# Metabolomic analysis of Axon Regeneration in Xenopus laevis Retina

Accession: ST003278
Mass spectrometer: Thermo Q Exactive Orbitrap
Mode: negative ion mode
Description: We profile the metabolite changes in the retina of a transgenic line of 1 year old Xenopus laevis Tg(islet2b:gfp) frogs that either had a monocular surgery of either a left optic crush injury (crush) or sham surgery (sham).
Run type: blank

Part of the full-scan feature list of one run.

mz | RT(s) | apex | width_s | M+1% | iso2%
92.9267 | 133 | 6.1e3 | 20 | - | -
288.0880 | 133 | 5.6e3 | 14 | - | -
227.8940 | 133 | 3.5e3 | 26 | - | -
141.8938 | 133 | 2.7e3 | 18 | - | -
214.8324 | 133 | 2.4e3 | 16 | - | -
197.9627 | 135 | 1.6e4 | 12 | - | -
172.0798 | 135 | 1.4e4 | 12 | - | -
316.9479 | 135 | 1.4e4 | 14 | - | -
119.9459 | 135 | 1.1e4 | 12 | - | -
170.9433 | 135 | 9.4e3 | 16 | - | -
196.9464 | 135 | 9.1e3 | 14 | - | -
265.9508 | 135 | 7.5e3 | 10 | - | -
148.9516 | 135 | 6.1e3 | 24 | - | -
145.9487 | 135 | 5.3e3 | 24 | - | -
332.9220 | 135 | 4.4e3 | 26 | - | -
236.7586 | 135 | 4.4e3 | 17 | - | -
168.8356 | 135 | 2.8e3 | 43 | - | -
312.1722 | 135 | 2.7e3 | 18 | - | -
218.0985 | 141 | 5.4e3 | 24 | - | -
81.9769 | 141 | 4.2e3 | 30 | - | -
172.0780 | 144 | 1.1e4 | 9 | - | -
172.0736 | 144 | 1.0e4 | 18 | - | -
172.0630 | 144 | 8.5e3 | 38 | - | -
180.8117 | 144 | 8.3e3 | 35 | - | -
387.2305 | 144 | 5.0e3 | 66 | - | -
249.8078 | 144 | 3.9e3 | 57 | - | -
132.8708 | 147 | 8.0e3 | 13 | - | -
218.0873 | 147 | 7.1e3 | 26 | - | -
419.2202 | 147 | 3.8e3 | 13 | - | -
134.0462 | 147 | 3.6e3 | 9 | - | -
134.8684 | 151 | 9.4e3 | 19 | - | -
148.9055 | 155 | 1.6e4 | 19 | - | -
218.9879 | 155 | 9.6e3 | 46 | - | -
165.0183 | 155 | 5.0e3 | 104 | - | -
166.9071 | 155 | 4.6e3 | 42 | - | -
121.0283 | 155 | 4.2e3 | 18 | - | -
190.9568 | 158 | 1.6e4 | 105 | - | -
155.8766 | 158 | 1.2e4 | 31 | - | -
140.9851 | 158 | 3.7e3 | 9 | - | -
160.8720 | 158 | 3.7e3 | 17 | - | -
90.9929 | 160 | 1.0e4 | 10 | - | -
197.8892 | 160 | 6.5e3 | 57 | - | -
496.1086 | 160 | 3.7e3 | 32 | - | -
484.2637 | 163 | 1.3e4 | 37 | - | -
438.2431 | 163 | 1.2e4 | 37 | - | -
179.8791 | 163 | 1.2e4 | 18 | - | -
387.0778 | 163 | 1.2e4 | 17 | - | -
261.1437 | 163 | 8.2e3 | 51 | - | -
114.9351 | 163 | 7.2e3 | 14 | - | -
242.9895 | 163 | 7.1e3 | 24 | - | -
789.3844 | 163 | 5.6e3 | 22 | - | -
190.9965 | 163 | 5.1e3 | 83 | - | -
326.1877 | 163 | 3.6e3 | 59 | - | -
265.1479 | 165 | 1.8e4 | 69 | - | -
498.2795 | 165 | 1.6e4 | 21 | - | -
91.0109 | 165 | 1.5e4 | 17 | - | -
473.0036 | 165 | 7.1e3 | 19 | - | -
87.7126 | 165 | 6.0e3 | 37 | - | -
373.0102 | 165 | 4.6e3 | 26 | - | -
87.7135 | 165 | 4.5e3 | 21 | - | -
789.4012 | 165 | 4.5e3 | 14 | - | -
486.0680 | 167 | 7.5e3 | 29 | - | -
91.8758 | 167 | 5.9e3 | 26 | - | -
482.0931 | 167 | 5.9e3 | 22 | - | -
179.8830 | 172 | 2.0e4 | 29 | - | -
188.9324 | 172 | 1.8e4 | 37 | - | -
90.9922 | 172 | 1.7e4 | 10 | - | -
155.8698 | 172 | 1.7e4 | 17 | - | -
196.9340 | 172 | 1.7e4 | 44 | - | -
201.8211 | 172 | 1.5e4 | 52 | - | -
137.0234 | 172 | 1.5e4 | 52 | - | -
153.9912 | 172 | 1.4e4 | 69 | - | -
216.9368 | 172 | 1.4e4 | 22 | - | -
189.0162 | 172 | 1.4e4 | 22 | - | -
318.0872 | 172 | 1.3e4 | 54 | - | -
218.0985 | 172 | 1.1e4 | 29 | - | -
247.8097 | 172 | 1.1e4 | 67 | - | -
266.9891 | 172 | 1.0e4 | 36 | - | -
183.0040 | 172 | 8.9e3 | 60 | - | -
159.0065 | 172 | 8.9e3 | 103 | - | -
121.0284 | 172 | 8.4e3 | 49 | - | -
187.1001 | 172 | 8.2e3 | 19 | - | -
215.1316 | 172 | 7.8e3 | 44 | - | -
227.1299 | 172 | 7.3e3 | 34 | - | -
269.9865 | 172 | 7.2e3 | 14 | - | -
216.8766 | 172 | 6.8e3 | 39 | - | -
275.8240 | 172 | 6.4e3 | 27 | - | -
132.8823 | 172 | 6.2e3 | 52 | - | -
143.0340 | 172 | 5.4e3 | 27 | - | -
233.9305 | 172 | 5.3e3 | 68 | - | -
132.8513 | 172 | 5.1e3 | 17 | - | -
218.1295 | 172 | 4.7e3 | 52 | - | -
311.1687 | 175 | 2.0e4 | 115 | - | -
131.0339 | 175 | 1.9e4 | 51 | - | -
185.8651 | 175 | 1.8e4 | 64 | - | -
214.8794 | 175 | 1.6e4 | 35 | - | -
115.0025 | 175 | 1.3e4 | 22 | - | -
224.8264 | 175 | 1.2e4 | 40 | - | -
129.0182 | 175 | 8.8e3 | 65 | - | -
433.2357 | 175 | 8.5e3 | 51 | - | -
